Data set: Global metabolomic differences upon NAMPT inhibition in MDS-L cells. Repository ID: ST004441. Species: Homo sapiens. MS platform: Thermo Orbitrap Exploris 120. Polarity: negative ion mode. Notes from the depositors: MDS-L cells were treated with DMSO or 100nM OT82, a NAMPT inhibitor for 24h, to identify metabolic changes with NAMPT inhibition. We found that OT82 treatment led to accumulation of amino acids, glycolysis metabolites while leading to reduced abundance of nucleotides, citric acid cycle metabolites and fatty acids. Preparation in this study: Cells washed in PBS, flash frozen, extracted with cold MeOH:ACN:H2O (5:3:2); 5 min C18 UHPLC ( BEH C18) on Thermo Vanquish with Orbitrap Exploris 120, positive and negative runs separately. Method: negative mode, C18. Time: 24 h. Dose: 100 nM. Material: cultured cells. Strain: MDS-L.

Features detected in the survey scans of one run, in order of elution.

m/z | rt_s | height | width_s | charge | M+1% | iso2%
93.021 | 3 | 7.9e4 | 2 | - | - | -
116.973 | 3 | 9.8e4 | 3 | - | - | -
112.986 | 3 | 8.7e4 | 1 | - | - | -
126.905 | 3 | 8.6e4 | 16 | - | - | -
109.041 | 4 | 7.2e4 | 2 | - | - | -
121.030 | 5 | 1.0e5 | 3 | - | - | -
97.041 | 5 | 9.8e4 | 2 | - | - | -
93.021 | 6 | 7.8e4 | 3 | - | - | -
103.004 | 7 | 7.3e4 | 5 | - | - | -
97.041 | 8 | 1.0e5 | 3 | - | - | -
120.032 | 8 | 9.7e4 | 6 | - | - | -
124.040 | 8 | 7.9e4 | 3 | - | - | -
124.040 | 9 | 8.7e4 | 9 | - | - | -
112.986 | 10 | 1.1e5 | 10 | - | - | -
97.041 | 11 | 1.1e5 | 9 | - | - | -
94.030 | 12 | 3.2e4 | 5 | - | - | -
94.981 | 14 | 1.3e5 | 3 | - | - | -
127.040 | 14 | 3.4e4 | 9 | - | - | -
116.035 | 16 | 7.4e4 | 7 | - | - | -
85.004 | 16 | 1.1e5 | 9 | - | - | -
118.927 | 17 | 4.3e4 | 1 | - | - | -
127.040 | 17 | 3.7e4 | 8 | - | - | -
103.004 | 18 | 7.8e4 | 7 | - | - | -
166.994 | 18 | 7.5e4 | 7 | - | - | -
124.040 | 18 | 7.7e4 | 3 | - | - | -
94.030 | 18 | 3.1e4 | 2 | - | - | -
118.016 | 18 | 3.0e4 | 4 | - | - | -
121.030 | 19 | 1.2e5 | 19 | - | - | -
118.927 | 19 | 5.1e4 | 3 | - | - | -
97.041 | 20 | 1.1e5 | 4 | - | - | -
93.021 | 20 | 1.0e5 | 21 | - | - | -
112.986 | 21 | 9.7e4 | 4 | - | - | -
118.927 | 21 | 4.6e4 | 14 | - | - | -
116.973 | 21 | 9.7e4 | 16 | - | - | -
94.981 | 21 | 1.3e5 | 9 | - | - | -
160.977 | 21 | 9.9e4 | 17 | - | - | -
109.041 | 22 | 6.4e4 | 5 | - | - | -
94.030 | 22 | 3.2e4 | 5 | - | - | -
85.004 | 23 | 8.8e4 | 2 | - | - | -
109.041 | 23 | 8.6e4 | 6 | - | - | -
118.016 | 24 | 3.0e4 | 2 | - | - | -
112.986 | 24 | 1.1e5 | 8 | - | - | -
94.030 | 24 | 3.2e4 | 2 | - | - | -
85.004 | 25 | 1.0e5 | 3 | - | - | -
97.041 | 26 | 1.0e5 | 3 | - | - | -
103.004 | 26 | 7.9e4 | 8 | - | - | -
116.035 | 28 | 8.0e4 | 7 | - | - | -
121.030 | 28 | 1.0e5 | 5 | - | - | -
124.040 | 28 | 8.3e4 | 5 | - | - | -
166.994 | 28 | 7.0e4 | 11 | - | - | -
116.973 | 29 | 9.2e4 | 5 | - | - | -
109.041 | 29 | 6.2e4 | 2 | - | - | -
118.016 | 29 | 3.0e4 | 4 | - | - | -
155.002 | 30 | 1.3e5 | 14 | - | - | -
94.981 | 30 | 1.2e5 | 4 | - | - | -
177.968 | 30 | 9.9e4 | 6 | - | - | -
97.041 | 31 | 1.1e5 | 7 | - | - | -
112.986 | 31 | 1.1e5 | 5 | - | - | -
126.905 | 31 | 8.3e4 | 16 | - | - | -
78.959 | 31 | 1.3e5 | 1 | - | - | -
94.981 | 31 | 1.2e5 | 3 | - | - | -
109.041 | 32 | 6.9e4 | 2 | - | - | -
527.970 | 32 | 4.4e4 | 2 | - | - | -
325.065 | 32 | 4.0e4 | 2 | - | - | -
103.004 | 33 | 7.5e4 | 5 | - | - | -
504.943 | 33 | 4.3e4 | 2 | - | - | -
342.044 | 33 | 4.2e4 | 2 | - | - | -
127.040 | 33 | 3.6e4 | 10 | - | - | -
143.035 | 33 | 2.9e4 | 6 | - | - | -
628.056 | 33 | 9.5e4 | 1 | 1 | 26 | -
633.127 | 33 | 4.0e4 | 1 | - | - | -
587.030 | 33 | 3.9e4 | 2 | - | - | -
427.026 | 33 | 3.2e4 | 2 | - | - | -
216.854 | 33 | 1.7e5 | 1 | - | - | -
273.966 | 33 | 1.1e5 | 1 | - | - | -
165.019 | 33 | 9.1e4 | 3 | - | - | -
217.854 | 33 | 4.0e4 | 1 | - | - | -
270.932 | 33 | 1.9e5 | 1 | - | - | -
263.475 | 33 | 3.7e4 | 3 | - | - | -
301.475 | 33 | 3.3e4 | 2 | - | - | -
178.973 | 34 | 3.4e5 | 1 | - | - | -
426.022 | 34 | 2.8e5 | 6 | - | - | -
164.957 | 34 | 1.8e5 | 1 | - | - | -
418.030 | 34 | 1.5e5 | 2 | - | - | -
401.051 | 34 | 1.4e5 | 2 | - | - | -
240.943 | 34 | 1.2e5 | 2 | - | - | -
212.910 | 34 | 1.2e5 | 1 | - | - | -
336.887 | 34 | 9.3e4 | 1 | - | - | -
115.040 | 34 | 9.1e4 | 12 | - | - | -
124.040 | 34 | 8.9e4 | 6 | - | - | -
216.919 | 34 | 8.4e4 | 2 | - | - | -
99.009 | 34 | 5.2e4 | 3 | - | - | -
506.992 | 34 | 5.1e4 | 3 | - | - | -
536.069 | 34 | 3.1e4 | 2 | - | - | -
194.928 | 34 | 3.2e5 | 1 | - | - | -
254.959 | 34 | 2.8e5 | 2 | - | - | -
198.893 | 34 | 2.1e5 | 2 | - | - | -
276.852 | 34 | 1.5e5 | 1 | - | - | -
213.908 | 34 | 1.5e5 | 2 | - | - | -
434.864 | 34 | 1.3e5 | 2 | - | - | -
349.841 | 34 | 1.1e5 | 1 | - | - | -
180.900 | 34 | 9.8e4 | 2 | - | - | -
236.948 | 34 | 9.4e4 | 2 | - | - | -
348.843 | 34 | 8.9e4 | 2 | - | - | -
274.904 | 34 | 7.4e4 | 1 | - | - | -
348.001 | 34 | 5.1e4 | 2 | - | - | -
250.866 | 34 | 4.8e4 | 1 | - | - | -
96.020 | 34 | 3.4e4 | 5 | - | - | -
194.901 | 34 | 4.3e5 | 1 | - | - | -
178.884 | 34 | 3.5e5 | 3 | - | - | -
294.872 | 34 | 1.4e5 | 1 | - | - | -
113.024 | 34 | 1.0e5 | 12 | - | - | -
368.999 | 34 | 4.3e4 | 2 | - | - | -
97.959 | 34 | 7.4e4 | 1 | - | - | -
179.885 | 34 | 6.9e4 | 1 | - | - | -
401.060 | 35 | 4.1e5 | 4 | 1 | 21 | -
135.895 | 35 | 2.8e5 | 3 | - | - | -
630.818 | 35 | 1.5e5 | 2 | - | - | -
418.039 | 35 | 1.2e5 | 2 | - | - | -
175.025 | 35 | 9.5e4 | 2 | - | - | -
87.045 | 35 | 9.3e4 | 29 | - | - | -
356.999 | 35 | 8.0e4 | 1 | - | - | -
607.078 | 35 | 4.0e5 | 5 | - | - | -
580.938 | 35 | 1.3e5 | 2 | - | - | -
414.886 | 35 | 1.2e5 | 2 | - | - | -
285.073 | 36 | 3.8e5 | 5 | - | - | -
338.989 | 36 | 2.0e5 | 4 | - | - | -
268.937 | 36 | 1.7e5 | 4 | - | - | -
184.986 | 36 | 1.0e5 | 3 | - | - | -
306.077 | 36 | 2.7e5 | 2 | - | - | -
156.925 | 36 | 1.3e5 | 2 | - | - | -
128.035 | 36 | 2.6e5 | 4 | - | - | -
889.298 | 36 | 3.1e5 | 3 | - | - | -
428.856 | 36 | 2.6e5 | 3 | - | - | -
269.436 | 36 | 1.6e5 | 5 | - | - | -
98.967 | 36 | 1.6e5 | 4 | - | - | -
288.448 | 36 | 1.5e5 | 3 | - | - | -
521.983 | 37 | 4.2e5 | 2 | - | - | -
742.333 | 37 | 3.6e5 | 3 | - | - | -
425.081 | 37 | 2.8e5 | 3 | - | - | -
769.919 | 37 | 2.2e5 | 3 | - | - | -
201.071 | 37 | 2.0e5 | 4 | - | - | -
366.960 | 37 | 3.7e5 | 4 | - | - | -
186.965 | 37 | 2.2e5 | 2 | - | - | -
289.033 | 37 | 2.0e5 | 4 | - | - | -
566.051 | 37 | 2.0e5 | 3 | - | - | -
168.991 | 37 | 1.6e5 | 4 | - | - | -
414.846 | 37 | 3.3e5 | 4 | - | - | -
280.451 | 37 | 2.2e5 | 6 | - | - | -
442.017 | 37 | 1.8e5 | 4 | - | - | -
392.905 | 37 | 4.1e5 | 3 | - | - | -
531.920 | 37 | 4.1e5 | 2 | - | - | -
880.785 | 37 | 4.1e5 | 3 | - | - | -
244.023 | 37 | 3.8e5 | 2 | - | - | -
433.942 | 37 | 3.3e5 | 2 | - | - | -
642.774 | 37 | 2.7e5 | 3 | - | - | -
334.880 | 37 | 2.5e5 | 4 | - | - | -
168.043 | 37 | 2.4e5 | 3 | - | - | -
82.972 | 37 | 2.1e5 | 4 | - | - | -
330.880 | 37 | 2.0e5 | 3 | - | - | -
490.881 | 37 | 1.8e5 | 3 | - | - | -
145.014 | 37 | 1.5e5 | 3 | - | - | -
445.053 | 37 | 1.5e5 | 2 | - | - | -
98.956 | 38 | 4.2e5 | 5 | - | - | -
545.795 | 38 | 2.7e5 | 3 | - | - | -
629.896 | 38 | 2.7e5 | 2 | - | - | -
115.004 | 38 | 2.6e5 | 2 | - | - | -
448.815 | 38 | 1.9e5 | 4 | - | - | -
259.023 | 38 | 1.9e5 | 3 | - | - | -
280.949 | 38 | 1.9e5 | 7 | - | - | -
142.975 | 38 | 3.8e5 | 3 | - | - | -
544.797 | 38 | 2.4e5 | 2 | - | - | -
820.755 | 38 | 2.3e5 | 4 | - | - | -
286.843 | 38 | 2.1e5 | 4 | - | - | -
132.030 | 38 | 4.1e5 | 2 | - | - | -
188.866 | 38 | 3.3e5 | 1 | - | - | -
288.779 | 38 | 3.0e5 | 4 | - | - | -
80.963 | 38 | 2.8e5 | 3 | - | - | -
189.864 | 38 | 2.1e5 | 4 | - | - | -
162.842 | 39 | 4.1e5 | 2 | - | - | -
571.606 | 39 | 4.3e5 | 1 | - | - | -
532.650 | 39 | 3.2e5 | 1 | - | - | -
404.734 | 39 | 3.9e5 | 1 | - | - | -
617.591 | 39 | 3.5e5 | 1 | - | - | -
380.740 | 39 | 3.4e5 | 1 | - | - | -
748.479 | 39 | 3.4e5 | 1 | - | - | -
613.597 | 39 | 3.4e5 | 1 | - | - | -
488.662 | 39 | 3.1e5 | 1 | - | - | -
878.404 | 40 | 2.2e5 | 1 | - | - | -
852.381 | 40 | 4.2e5 | 1 | - | - | -
738.461 | 40 | 4.1e5 | 1 | - | - | -
610.569 | 40 | 3.8e5 | 1 | - | - | -
706.487 | 40 | 3.5e5 | 1 | - | - | -
684.496 | 40 | 3.4e5 | 1 | - | - | -
368.757 | 40 | 3.2e5 | 1 | - | - | -
346.775 | 40 | 2.3e5 | 1 | - | - | -
450.711 | 40 | 3.8e5 | 2 | - | - | -
224.819 | 40 | 3.7e5 | 1 | - | - | -
238.863 | 40 | 3.9e5 | 3 | - | - | -
162.912 | 40 | 3.5e5 | 2 | - | - | -
